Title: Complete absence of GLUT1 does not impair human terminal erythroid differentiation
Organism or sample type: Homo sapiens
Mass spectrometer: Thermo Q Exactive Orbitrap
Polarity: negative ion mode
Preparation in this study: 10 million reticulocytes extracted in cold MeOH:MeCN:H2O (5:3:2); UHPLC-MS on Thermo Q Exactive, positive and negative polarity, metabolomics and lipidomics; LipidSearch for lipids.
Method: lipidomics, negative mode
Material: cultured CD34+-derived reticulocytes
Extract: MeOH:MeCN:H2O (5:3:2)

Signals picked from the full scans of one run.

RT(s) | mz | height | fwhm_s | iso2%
188 | 573.463 | 7.9e4 | 2 | -
188 | 719.464 | 5.7e4 | 4 | -
188 | 886.618 | 1.1e5 | 8 | -
188 | 893.492 | 9.0e4 | 4 | -
188 | 1113.687 | 7.7e4 | 2 | -
188 | 1198.706 | 5.7e4 | 2 | -
188 | 1111.672 | 5.0e4 | 3 | -
188 | 168.988 | 3.4e4 | 33 | -
188 | 1176.683 | 3.4e4 | 2 | -
188 | 845.611 | 2.9e4 | 7 | -
188 | 211.170 | 2.1e4 | 5 | -
189 | 758.533 | 1.3e5 | 6 | -
189 | 955.595 | 8.7e4 | 2 | -
189 | 363.327 | 8.2e4 | 2 | -
189 | 720.537 | 8.0e4 | 3 | -
189 | 925.455 | 7.2e4 | 3 | -
189 | 732.461 | 6.0e4 | 3 | -
189 | 909.549 | 4.0e4 | 7 | -
189 | 1485.059 | 3.9e4 | 3 | -
189 | 594.123 | 3.0e4 | 7 | -
190 | 847.551 | 1.8e5 | 5 | -
190 | 449.294 | 1.0e5 | 15 | -
190 | 871.538 | 7.9e4 | 3 | -
190 | 957.609 | 6.6e4 | 3 | -
190 | 924.453 | 5.8e4 | 3 | -
190 | 739.511 | 5.7e4 | 8 | -
191 | 758.498 | 1.8e5 | 6 | -
191 | 774.595 | 9.5e4 | 2 | -
191 | 329.233 | 8.7e4 | 3 | -
191 | 818.493 | 8.2e4 | 3 | -
191 | 776.566 | 6.6e4 | 5 | -
191 | 864.624 | 5.8e4 | 5 | -
191 | 887.684 | 4.7e4 | 3 | -
191 | 226.994 | 3.7e4 | 59 | -
191 | 520.392 | 3.4e4 | 12 | -
191 | 299.150 | 2.9e4 | 9 | -
191 | 298.247 | 2.2e4 | 7 | -
191 | 351.327 | 5.1e4 | 3 | -
191 | 783.574 | 4.4e4 | 2 | -
191 | 511.359 | 3.1e4 | 8 | -
